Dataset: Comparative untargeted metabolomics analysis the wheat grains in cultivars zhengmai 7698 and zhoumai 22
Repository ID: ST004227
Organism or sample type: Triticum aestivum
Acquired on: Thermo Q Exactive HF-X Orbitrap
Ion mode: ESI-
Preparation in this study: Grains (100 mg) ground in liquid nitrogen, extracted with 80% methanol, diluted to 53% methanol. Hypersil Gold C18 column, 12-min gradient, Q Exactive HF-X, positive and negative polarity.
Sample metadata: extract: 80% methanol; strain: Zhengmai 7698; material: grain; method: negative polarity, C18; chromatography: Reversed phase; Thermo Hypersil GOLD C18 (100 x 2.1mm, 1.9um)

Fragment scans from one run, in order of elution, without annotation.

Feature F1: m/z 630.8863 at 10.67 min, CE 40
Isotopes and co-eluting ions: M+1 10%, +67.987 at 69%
x = [97.0204, 109.8852, 126.0688, 159.2056, 271.8971, 300.9915, 342.3887, 530.5941];
height = [12, 12, 13, 14, 13, 100, 13, 16];

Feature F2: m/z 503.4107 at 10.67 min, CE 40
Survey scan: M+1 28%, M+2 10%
x = [62.8948, 90.9537, 159.1551, 190.8308, 242.7347, 300.9795, 301.0217, 459.4199, 503.4106];
height = [6, 6, 6, 6, 5, 33, 11, 42, 100];

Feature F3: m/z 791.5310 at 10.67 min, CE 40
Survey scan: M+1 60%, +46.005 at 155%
x = [279.2383, 301.0031, 382.2055, 534.3859, 574.7164, 711.8491];
height = [41, 100, 14, 12, 13, 41];

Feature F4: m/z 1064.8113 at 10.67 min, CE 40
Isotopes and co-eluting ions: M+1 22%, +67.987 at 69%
x = [88.7690, 89.4028, 118.2191, 119.6107, 152.3847, 185.7677, 214.2562, 214.2828, 225.8891, 300.9811];
height = [12, 12, 13, 12, 12, 14, 91, 100, 13, 52];

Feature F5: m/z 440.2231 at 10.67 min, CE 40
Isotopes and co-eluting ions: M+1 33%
x = [75.0911, 91.0971, 97.0867, 99.9246, 115.9204, 116.9285, 155.9511, 214.1726, 214.1992, 214.2392, 283.2670, 300.9797, 431.2332, 440.2237];
height = [5, 6, 6, 82, 12, 8, 43, 6, 8, 22, 11, 16, 5, 100];

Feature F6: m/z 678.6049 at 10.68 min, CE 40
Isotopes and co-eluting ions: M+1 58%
x = [104.0631, 179.1140, 195.2462, 220.0766, 221.1910, 300.9913, 678.6064];
height = [12, 15, 12, 69, 12, 24, 100];

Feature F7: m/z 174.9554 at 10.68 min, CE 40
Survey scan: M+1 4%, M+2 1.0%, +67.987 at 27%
x = [118.9652, 146.9603, 160.9761, 174.9555];
height = [31, 100, 6, 17];

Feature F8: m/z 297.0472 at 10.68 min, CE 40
x = [92.9271, 100.0488, 132.9810, 149.0086, 160.9778, 183.0130, 202.2487, 228.9903, 248.9976, 256.9861, 264.9851, 281.0186, 297.0472];
height = [8, 4, 8, 45, 11, 4, 4, 5, 3, 8, 18, 7, 100];

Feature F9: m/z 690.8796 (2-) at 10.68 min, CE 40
x = [112.9847, 115.8095, 134.6295, 158.8764, 212.8218, 217.1739, 300.9875, 309.9614, 398.6775, 747.8929, 891.9858, 1308.1028];
height = [12, 11, 13, 14, 12, 100, 22, 11, 12, 13, 13, 14];

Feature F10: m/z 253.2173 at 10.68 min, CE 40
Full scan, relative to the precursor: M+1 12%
x = [51.0210, 116.9281, 204.9914, 221.0513, 230.8694, 232.9866, 253.2173];
height = [2, 4, 3, 4, 2, 10, 100];

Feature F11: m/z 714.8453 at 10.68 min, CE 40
x = [78.9579, 152.9965, 255.2329, 279.2357, 298.3218, 300.9990, 523.3588, 571.4103];
height = [49, 29, 100, 19, 11, 32, 12, 12];

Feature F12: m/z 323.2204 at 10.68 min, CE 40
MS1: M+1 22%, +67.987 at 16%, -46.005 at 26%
x = [64.9535, 70.8917, 175.0216, 178.9934, 199.0007, 214.1178, 214.1439, 219.0068, 255.2326, 300.9857, 302.9904, 311.8964, 323.2243];
height = [5, 5, 6, 11, 6, 71, 17, 9, 100, 22, 6, 6, 65];

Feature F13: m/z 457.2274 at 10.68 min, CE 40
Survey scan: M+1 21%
x = [98.0283, 100.9336, 115.9196, 147.9832, 172.9553, 192.2085, 214.0632, 214.0977, 214.1398, 214.1716, 300.9804, 429.3434];
height = [5, 22, 100, 6, 8, 5, 7, 25, 23, 5, 9, 10];

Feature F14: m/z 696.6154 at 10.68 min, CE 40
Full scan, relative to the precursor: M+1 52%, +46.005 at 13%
x = [58.0690, 74.0239, 75.0080, 100.0402, 118.0507, 128.0547, 294.0732, 300.9765, 372.2829, 696.6164];
height = [20, 22, 26, 25, 29, 18, 19, 52, 52, 100];

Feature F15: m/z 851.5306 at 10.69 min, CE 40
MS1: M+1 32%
x = [71.0750, 78.9584, 119.0308, 271.2300, 281.2524, 300.9903, 710.3937, 710.5179];
height = [15, 27, 14, 23, 22, 100, 25, 20];

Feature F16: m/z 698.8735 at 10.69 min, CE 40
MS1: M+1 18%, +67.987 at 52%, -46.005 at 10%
x = [93.0813, 95.8648, 162.8679, 255.1436, 301.0022, 313.7144, 374.2936, 532.2711, 552.6697, 586.1129];
height = [15, 12, 12, 13, 100, 15, 29, 17, 13, 14];

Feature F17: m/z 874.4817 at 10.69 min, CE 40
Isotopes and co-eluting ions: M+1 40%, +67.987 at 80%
x = [81.1130, 118.8754, 300.9546, 300.9937, 393.4338, 533.2059];
height = [26, 30, 32, 100, 36, 33];

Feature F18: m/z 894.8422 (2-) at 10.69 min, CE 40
x = [159.9702, 199.0063, 213.6588, 290.7697, 300.9898, 709.4438, 709.5602, 728.3130, 913.9541];
height = [14, 12, 12, 14, 100, 21, 22, 14, 15];

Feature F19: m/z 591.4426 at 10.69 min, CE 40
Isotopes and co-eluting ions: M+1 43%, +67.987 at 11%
x = [105.0332, 112.9845, 114.9900, 133.0285, 160.0176, 177.0186, 180.9744, 248.9641, 250.9689, 300.9906, 316.9526, 318.9560, 576.4186, 591.4425];
height = [4, 11, 3, 30, 3, 5, 2, 3, 3, 3, 2, 2, 21, 100];

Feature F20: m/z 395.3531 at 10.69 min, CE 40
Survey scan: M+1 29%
x = [58.9580, 69.9590, 87.9250, 102.9477, 112.9859, 146.9377, 190.9278, 258.9200, 300.9856, 334.9958, 349.3476, 351.3308, 377.3471, 395.3538];
height = [1, 1, 1, 18, 1, 21, 26, 3, 2, 1, 27, 1, 1, 100];

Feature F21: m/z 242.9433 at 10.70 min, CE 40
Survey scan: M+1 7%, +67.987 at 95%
x = [118.9652, 146.9603, 160.9787, 174.9316, 174.9555, 223.0022];
height = [15, 65, 3, 3, 100, 2];

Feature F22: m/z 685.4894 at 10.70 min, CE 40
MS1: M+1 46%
x = [51.9215, 62.9730, 78.9583, 102.0537, 194.8952, 214.0816, 214.1082, 301.0061, 364.2902, 462.8274, 475.2062, 491.0441, 615.7987];
height = [8, 10, 11, 9, 11, 100, 50, 32, 11, 9, 10, 10, 9];

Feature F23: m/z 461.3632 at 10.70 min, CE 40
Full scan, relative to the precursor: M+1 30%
x = [73.9487, 123.0451, 152.9959, 279.2342, 300.9171, 300.9708, 301.0108, 324.9667, 357.2951, 415.3273, 443.3617, 445.7475, 451.0422, 461.3666];
height = [8, 25, 14, 14, 9, 15, 22, 13, 9, 36, 24, 9, 10, 100];

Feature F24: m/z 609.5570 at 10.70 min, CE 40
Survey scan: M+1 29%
x = [65.0421, 92.9280, 115.1509, 300.9710, 301.0127, 388.8427];
height = [29, 31, 30, 100, 68, 33];

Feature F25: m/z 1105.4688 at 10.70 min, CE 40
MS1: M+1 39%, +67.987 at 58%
x = [119.0632, 149.9224, 275.9128, 286.1857, 300.9150, 300.9756, 301.0389, 301.0931, 318.9480, 378.3473, 712.5200];
height = [21, 19, 17, 20, 19, 100, 32, 23, 19, 25, 31];

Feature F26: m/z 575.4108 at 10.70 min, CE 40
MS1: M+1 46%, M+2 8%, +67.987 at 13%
x = [63.9341, 105.0345, 112.9860, 133.0284, 177.0208, 288.9556, 300.9812, 438.1367, 443.2936, 560.3848, 575.4102];
height = [4, 4, 7, 32, 6, 2, 15, 2, 2, 22, 100];

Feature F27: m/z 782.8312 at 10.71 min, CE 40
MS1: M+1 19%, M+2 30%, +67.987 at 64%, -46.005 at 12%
x = [300.9861, 354.7797, 366.9916, 521.0071, 710.9526];
height = [100, 11, 11, 12, 29];

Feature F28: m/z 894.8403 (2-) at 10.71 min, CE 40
x = [281.0101, 300.9887, 388.9642, 457.2537, 702.9487, 711.5682, 711.7032, 924.6843, 1016.9542, 1244.1804, 1298.9856];
height = [12, 100, 11, 10, 10, 23, 18, 11, 12, 10, 11];

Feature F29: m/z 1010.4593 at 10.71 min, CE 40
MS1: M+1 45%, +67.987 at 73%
x = [80.9956, 279.2349, 300.9913, 338.2645, 338.3976, 402.7924, 711.7676];
height = [17, 16, 100, 16, 18, 19, 34];

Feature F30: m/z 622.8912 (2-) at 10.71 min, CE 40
x = [88.1187, 92.0764, 174.9817, 214.0821, 214.1084, 231.4937, 300.9820, 341.9894, 416.2379, 576.5022];
height = [9, 9, 9, 100, 42, 9, 32, 8, 10, 24];

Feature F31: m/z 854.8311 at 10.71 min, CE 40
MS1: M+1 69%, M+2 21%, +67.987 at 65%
x = [214.0636, 214.0896, 301.0020, 347.8299, 355.1184];
height = [31, 100, 32, 8, 10];

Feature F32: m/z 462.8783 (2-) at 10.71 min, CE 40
x = [65.6617, 102.9483, 112.9855, 114.2549, 146.9375, 190.9280, 258.9192, 300.9797, 303.6642, 326.9067, 395.3579, 444.3616, 606.7733, 711.9097];
height = [15, 50, 17, 16, 100, 80, 29, 74, 15, 28, 51, 33, 16, 32];

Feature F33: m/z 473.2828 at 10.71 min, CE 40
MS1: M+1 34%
x = [78.9583, 112.9852, 167.9311, 205.1593, 267.1156, 289.9892, 300.9616, 301.0030, 337.2423, 358.1410, 420.7913, 443.2440, 457.2529, 473.2828];
height = [1, 1, 1, 13, 4, 1, 1, 4, 1, 1, 1, 1, 6, 100];

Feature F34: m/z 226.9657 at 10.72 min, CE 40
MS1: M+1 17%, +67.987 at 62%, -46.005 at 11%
x = [70.9981, 86.9933, 92.9955, 102.9885, 114.9875, 130.9826, 142.9932, 158.9776, 163.0001, 178.9939, 181.0728, 206.9892, 207.0085, 210.9757];
height = [5, 6, 4, 14, 19, 78, 13, 100, 7, 13, 7, 11, 7, 6];

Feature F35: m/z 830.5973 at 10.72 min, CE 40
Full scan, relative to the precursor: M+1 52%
x = [75.9790, 159.1140, 281.2502, 300.9954, 339.3367];
height = [17, 20, 43, 100, 19];

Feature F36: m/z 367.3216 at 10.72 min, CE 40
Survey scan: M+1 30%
x = [72.8907, 116.9945, 227.9747, 265.2075, 300.9959, 307.3051, 349.3141, 367.3205];
height = [3, 3, 4, 4, 28, 5, 6, 100];

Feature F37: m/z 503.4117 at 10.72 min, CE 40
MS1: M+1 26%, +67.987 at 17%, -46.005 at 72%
x = [70.9451, 94.9243, 294.8590, 301.0027, 459.4229, 503.4120];
height = [6, 7, 6, 35, 57, 100];

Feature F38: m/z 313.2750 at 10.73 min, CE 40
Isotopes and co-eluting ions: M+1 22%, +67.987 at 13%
x = [74.9897, 91.0209, 93.0010, 176.9609, 210.0471, 252.9907, 264.9878, 265.2563, 267.2695, 292.9976, 297.0506, 299.0316, 300.9760, 313.2750];
height = [14, 51, 5, 1, 2, 2, 2, 3, 49, 1, 1, 2, 8, 100];

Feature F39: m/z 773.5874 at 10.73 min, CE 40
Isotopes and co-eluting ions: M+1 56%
x = [58.9000, 84.9368, 87.9439, 151.8607, 205.1606, 237.8111, 245.8676, 272.9025, 301.0002, 345.2042, 398.7961, 622.7358, 643.7208, 711.1474];
height = [10, 10, 10, 10, 24, 11, 10, 11, 100, 10, 11, 12, 10, 32];

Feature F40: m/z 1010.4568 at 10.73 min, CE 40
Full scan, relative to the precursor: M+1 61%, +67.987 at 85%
x = [79.9704, 136.1267, 215.0516, 215.0781, 268.2681, 279.2354, 300.9705, 301.0078, 364.3634, 648.2166, 738.5132];
height = [11, 11, 100, 42, 11, 22, 24, 18, 11, 12, 23];

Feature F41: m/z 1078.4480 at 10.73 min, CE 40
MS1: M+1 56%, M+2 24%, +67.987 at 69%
x = [136.9219, 264.8130, 279.2359, 300.9683, 301.0121, 360.0116, 371.2338, 669.4677, 709.9998, 738.5219];
height = [24, 31, 32, 69, 100, 24, 22, 26, 52, 40];

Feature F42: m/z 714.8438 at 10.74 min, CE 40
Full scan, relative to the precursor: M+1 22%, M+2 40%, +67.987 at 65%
x = [78.9586, 98.9694, 152.9969, 255.2331, 300.9904, 470.9013];
height = [24, 11, 28, 100, 44, 18];

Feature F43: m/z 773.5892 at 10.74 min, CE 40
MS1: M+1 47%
x = [76.8729, 92.1012, 205.1617, 219.9873, 300.9967];
height = [17, 19, 23, 16, 100];

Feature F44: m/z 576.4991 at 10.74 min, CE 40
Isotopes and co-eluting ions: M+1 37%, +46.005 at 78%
x = [133.0284, 177.0201, 265.2213, 279.2374, 301.0016, 320.2625, 322.2796, 334.2802, 365.9283, 561.3981];
height = [100, 21, 32, 62, 94, 29, 48, 49, 15, 44];

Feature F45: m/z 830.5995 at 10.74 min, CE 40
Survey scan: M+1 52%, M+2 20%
x = [85.0671, 95.9593, 177.1898, 187.2205, 220.9002, 296.0865, 300.9750, 301.0254, 488.2310, 710.9866];
height = [27, 28, 28, 30, 28, 28, 100, 55, 31, 34];

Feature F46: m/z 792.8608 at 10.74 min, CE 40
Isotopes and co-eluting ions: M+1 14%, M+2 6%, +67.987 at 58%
x = [69.9556, 85.0289, 170.9099, 279.2361, 301.0018];
height = [36, 38, 41, 63, 100];

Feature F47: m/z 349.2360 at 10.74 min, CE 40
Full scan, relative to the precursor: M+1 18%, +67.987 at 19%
x = [78.0911, 83.0494, 268.8505, 281.2486, 329.0093, 349.2357];
height = [3, 3, 3, 100, 4, 63];

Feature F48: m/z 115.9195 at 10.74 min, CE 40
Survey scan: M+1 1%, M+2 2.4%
x = [51.9364, 56.0556, 99.9254, 115.9198];
height = [7, 7, 22, 100];

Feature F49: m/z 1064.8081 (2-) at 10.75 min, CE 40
x = [159.1534, 207.6606, 213.6046, 213.6309, 300.9742];
height = [9, 8, 60, 100, 25];

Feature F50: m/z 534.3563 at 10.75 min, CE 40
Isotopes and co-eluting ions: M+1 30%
x = [78.9580, 162.8008, 216.2468, 216.2734, 224.0700, 300.9803, 306.3239, 309.2426, 309.2798, 330.9820, 371.7951, 398.9736, 426.2852, 534.3580];
height = [16, 3, 23, 12, 6, 9, 3, 5, 100, 4, 4, 4, 4, 63];

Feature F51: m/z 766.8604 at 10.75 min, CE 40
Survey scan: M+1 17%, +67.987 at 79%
x = [78.9309, 127.9024, 140.0507, 200.0949, 279.2329, 300.9876, 570.1674, 609.5323, 712.3163];
height = [10, 8, 8, 11, 63, 100, 9, 11, 30];

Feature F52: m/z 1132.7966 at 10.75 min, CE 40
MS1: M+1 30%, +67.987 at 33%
x = [114.8923, 163.8775, 202.1667, 300.9489, 301.0016, 479.2328];
height = [22, 19, 16, 26, 100, 26];

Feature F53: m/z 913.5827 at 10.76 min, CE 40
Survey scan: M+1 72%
x = [130.0144, 133.1218, 176.0366, 215.0587, 257.1583, 300.9866, 408.7538, 665.6693, 793.9516];
height = [7, 9, 8, 100, 32, 28, 7, 7, 10];

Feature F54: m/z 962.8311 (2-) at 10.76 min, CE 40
x = [243.7786, 279.2312, 300.9691, 301.0128, 709.9070, 1116.1898];
height = [28, 33, 100, 98, 58, 32];

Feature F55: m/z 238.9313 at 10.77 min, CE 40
x = [74.9897, 91.0209, 102.9556, 112.9855, 149.0083, 222.9923, 223.0047, 223.0278];
height = [5, 6, 25, 2, 3, 3, 4, 100];

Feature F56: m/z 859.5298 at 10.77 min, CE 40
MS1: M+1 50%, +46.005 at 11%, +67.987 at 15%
x = [78.9584, 109.8639, 148.8969, 159.1303, 241.0140, 279.2348, 281.2521, 300.9920, 711.6295];
height = [12, 9, 10, 10, 14, 23, 16, 100, 27];

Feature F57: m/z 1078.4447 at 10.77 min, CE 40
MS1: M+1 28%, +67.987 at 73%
x = [118.0814, 300.9682, 301.0122, 517.7366, 676.7655, 711.8951, 712.0212, 738.5148];
height = [18, 91, 100, 21, 23, 60, 22, 43];

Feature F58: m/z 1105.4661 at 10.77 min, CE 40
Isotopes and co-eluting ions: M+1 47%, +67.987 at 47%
x = [78.1028, 100.0157, 196.1396, 300.9880, 700.1145, 710.4764, 764.0656, 833.5317];
height = [11, 11, 12, 100, 12, 34, 12, 27];

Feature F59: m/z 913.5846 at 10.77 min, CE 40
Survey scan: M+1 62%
x = [214.1080, 214.1346, 233.0478, 257.1574, 300.9705, 301.0099];
height = [83, 100, 12, 45, 22, 32];

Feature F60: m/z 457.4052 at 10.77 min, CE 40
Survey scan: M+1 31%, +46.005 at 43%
x = [107.8733, 115.9196, 125.0239, 214.0821, 214.1204, 214.1581, 300.9742, 301.0095, 388.3486, 429.3432, 457.4047];
height = [3, 17, 3, 8, 19, 3, 4, 5, 3, 12, 100];

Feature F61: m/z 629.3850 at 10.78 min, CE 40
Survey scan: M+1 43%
x = [119.0215, 143.1853, 165.0912, 300.9699, 301.0108, 397.2372, 409.2270, 484.7950];
height = [12, 11, 83, 20, 25, 100, 12, 12];

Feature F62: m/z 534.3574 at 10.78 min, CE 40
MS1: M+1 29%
x = [69.9188, 78.9584, 161.9485, 224.0708, 255.9735, 300.9670, 301.0110, 309.2801, 359.7186, 398.9739, 413.9326, 442.6687, 526.8120, 534.3579];
height = [4, 15, 4, 7, 4, 17, 25, 100, 4, 10, 4, 4, 4, 78];

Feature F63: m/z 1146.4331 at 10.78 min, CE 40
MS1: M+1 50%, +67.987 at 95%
x = [279.2353, 300.0828, 300.9699, 301.0132, 388.0833, 410.6958, 504.5687, 521.5868, 709.5085, 738.5175, 1114.5104];
height = [28, 21, 100, 76, 24, 25, 26, 21, 44, 37, 24];

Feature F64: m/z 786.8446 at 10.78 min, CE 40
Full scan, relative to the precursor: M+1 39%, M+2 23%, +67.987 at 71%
x = [144.9565, 217.9453, 251.3084, 300.9790, 346.3545, 701.2086];
height = [35, 28, 34, 100, 34, 33];

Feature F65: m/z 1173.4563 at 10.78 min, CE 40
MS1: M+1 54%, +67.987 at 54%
x = [213.2479, 300.9714, 301.0305, 332.2652, 713.1353, 833.5359];
height = [21, 100, 38, 20, 27, 26];

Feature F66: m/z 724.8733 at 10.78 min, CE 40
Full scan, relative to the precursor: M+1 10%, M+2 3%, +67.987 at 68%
x = [52.0105, 112.9857, 248.9631, 300.9983, 316.9533, 384.9419, 404.7911, 710.4396];
height = [10, 62, 13, 100, 26, 16, 13, 24];

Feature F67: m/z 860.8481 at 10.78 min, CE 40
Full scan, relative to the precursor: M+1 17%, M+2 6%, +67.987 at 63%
x = [119.9290, 300.9712, 301.0143, 710.4208];
height = [22, 100, 84, 39];

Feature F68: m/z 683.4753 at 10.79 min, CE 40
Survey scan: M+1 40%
x = [223.8293, 225.0100, 300.9716, 301.0154, 365.8530, 392.8795];
height = [26, 26, 100, 67, 26, 26];

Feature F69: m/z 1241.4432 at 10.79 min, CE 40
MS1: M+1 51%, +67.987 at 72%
x = [98.8659, 105.0458, 221.9303, 259.1152, 300.9896, 326.1698, 354.9444, 581.0529, 713.6302];
height = [7, 8, 9, 8, 100, 8, 8, 10, 24];

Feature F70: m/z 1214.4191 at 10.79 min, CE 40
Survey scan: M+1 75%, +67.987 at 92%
x = [94.9900, 143.9614, 152.2005, 300.9899, 710.6797, 710.8013, 738.5219];
height = [11, 10, 12, 100, 14, 20, 14];

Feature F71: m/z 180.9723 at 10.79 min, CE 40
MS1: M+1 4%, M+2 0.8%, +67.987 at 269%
x = [89.0233, 112.9845, 149.0088];
height = [2, 100, 5];

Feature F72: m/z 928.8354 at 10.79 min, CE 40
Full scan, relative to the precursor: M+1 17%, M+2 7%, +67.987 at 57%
x = [127.9098, 214.2082, 300.9880, 354.7748, 646.1992, 869.5893];
height = [7, 100, 32, 7, 7, 8];

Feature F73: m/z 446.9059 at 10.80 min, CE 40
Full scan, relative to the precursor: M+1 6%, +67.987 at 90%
x = [87.1223, 118.9660, 146.9602, 174.9554, 174.9797, 225.0103, 242.9433, 290.9467, 300.9805, 310.9320, 310.9603, 365.7326];
height = [3, 5, 48, 100, 4, 3, 49, 2, 11, 4, 2, 2];

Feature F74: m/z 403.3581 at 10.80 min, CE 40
x = [54.0753, 57.0165, 81.0340, 92.0194, 100.9334, 105.0679, 115.9209, 130.9433, 195.2252, 300.9812, 359.3761, 361.3463, 403.3585];
height = [1, 1, 1, 1, 1, 1, 4, 5, 1, 7, 1, 5, 100];

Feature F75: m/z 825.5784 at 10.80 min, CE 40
x = [66.9054, 95.0486, 170.1940, 217.8540, 277.2211, 279.2374, 280.2381, 281.2539, 300.9925, 313.0064, 551.0571, 710.3074];
height = [12, 12, 12, 12, 18, 37, 27, 39, 100, 12, 12, 23];

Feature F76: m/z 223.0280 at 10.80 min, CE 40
x = [74.9896, 93.0003, 116.9958, 149.0086, 182.9888, 202.9946, 206.9964, 223.0279];
height = [8, 2, 1, 8, 1, 1, 4, 100];

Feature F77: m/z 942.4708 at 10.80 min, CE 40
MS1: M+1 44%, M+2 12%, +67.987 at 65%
x = [78.9585, 99.1122, 214.9448, 214.9710, 279.2372, 300.9732, 301.0066, 382.9226, 434.3676, 488.7300, 665.4263, 738.5231];
height = [16, 10, 40, 100, 38, 15, 24, 14, 10, 13, 12, 42];

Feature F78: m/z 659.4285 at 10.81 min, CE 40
x = [133.0297, 274.0659, 300.9853, 366.7064, 404.0908, 542.4236, 554.1084, 591.4432];
height = [21, 16, 100, 16, 15, 17, 17, 84];

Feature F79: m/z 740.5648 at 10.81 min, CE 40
x = [59.0129, 78.9578, 96.9690, 152.9949, 154.0002, 155.0001, 279.2327, 280.2363, 281.2399, 300.9763, 301.0173, 308.8456, 560.5146, 709.9545];
height = [8, 81, 6, 71, 8, 9, 94, 100, 40, 19, 6, 4, 4, 8];

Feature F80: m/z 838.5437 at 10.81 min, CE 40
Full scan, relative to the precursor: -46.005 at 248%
x = [78.9587, 157.1210, 174.1706, 300.9725, 301.0244, 422.0199, 829.6049];
height = [41, 40, 43, 100, 73, 46, 42];

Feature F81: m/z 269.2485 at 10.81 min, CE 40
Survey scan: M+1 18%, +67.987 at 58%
x = [116.9953, 132.9791, 154.9941, 182.9875, 209.0043, 228.9923, 248.9998, 269.2487];
height = [1, 1, 1, 1, 1, 2, 2, 100];

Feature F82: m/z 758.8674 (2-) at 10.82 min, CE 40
x = [112.1192, 237.2678, 300.9903, 682.6247, 710.0875, 848.0577, 1311.8469];
height = [11, 12, 100, 14, 32, 15, 17];

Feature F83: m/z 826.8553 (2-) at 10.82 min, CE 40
x = [130.7525, 277.2169, 278.2195, 279.2325, 280.2353, 281.2475, 282.2508, 291.2704, 300.9713, 301.0147, 474.9090, 512.8774, 710.1614, 766.5344];
height = [5, 11, 9, 100, 20, 26, 12, 5, 20, 15, 5, 5, 11, 87];

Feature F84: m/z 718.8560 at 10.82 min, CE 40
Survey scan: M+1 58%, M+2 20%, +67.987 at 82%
x = [59.0130, 78.9589, 101.0847, 152.9953, 300.9657, 301.0065, 711.3267, 714.0848];
height = [30, 39, 27, 27, 45, 100, 51, 29];

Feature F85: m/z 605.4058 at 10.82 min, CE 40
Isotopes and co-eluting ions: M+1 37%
x = [130.9655, 133.0299, 156.1756, 160.0169, 161.0259, 162.8701, 175.0393, 300.9497, 301.0268, 376.0419, 429.8250, 531.3716, 559.2761, 605.4090];
height = [9, 23, 8, 12, 9, 8, 36, 9, 11, 9, 8, 17, 9, 100];

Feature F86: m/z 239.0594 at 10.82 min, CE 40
x = [74.9895, 91.0210, 102.9557, 112.9860, 149.0109, 222.9942, 223.0281, 239.0633];
height = [5, 7, 37, 3, 3, 3, 100, 3];

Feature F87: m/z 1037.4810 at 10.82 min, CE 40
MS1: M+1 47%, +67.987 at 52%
x = [255.2359, 279.2349, 300.9812, 710.6162, 833.5303, 964.8672, 1033.7578];
height = [29, 21, 100, 48, 65, 22, 24];

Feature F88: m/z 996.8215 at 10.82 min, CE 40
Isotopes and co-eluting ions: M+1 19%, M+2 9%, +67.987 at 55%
x = [80.9539, 213.9599, 297.0472, 301.0024, 392.4191, 506.5865];
height = [6, 100, 6, 27, 6, 7];

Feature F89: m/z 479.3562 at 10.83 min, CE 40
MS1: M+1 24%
x = [201.2081, 206.8978, 215.9890, 253.2562, 274.8872, 300.9731, 337.1894, 351.2050, 411.3908, 479.3566];
height = [2, 5, 22, 3, 4, 5, 8, 8, 6, 100];

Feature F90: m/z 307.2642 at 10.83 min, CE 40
x = [102.9557, 112.9845, 170.9435, 215.2617, 238.9353, 266.9897, 300.9745, 307.2643];
height = [100, 13, 8, 6, 4, 3, 3, 65];

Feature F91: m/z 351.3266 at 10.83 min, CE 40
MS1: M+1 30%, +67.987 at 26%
x = [186.0074, 301.0055, 351.3274];
height = [2, 7, 100];
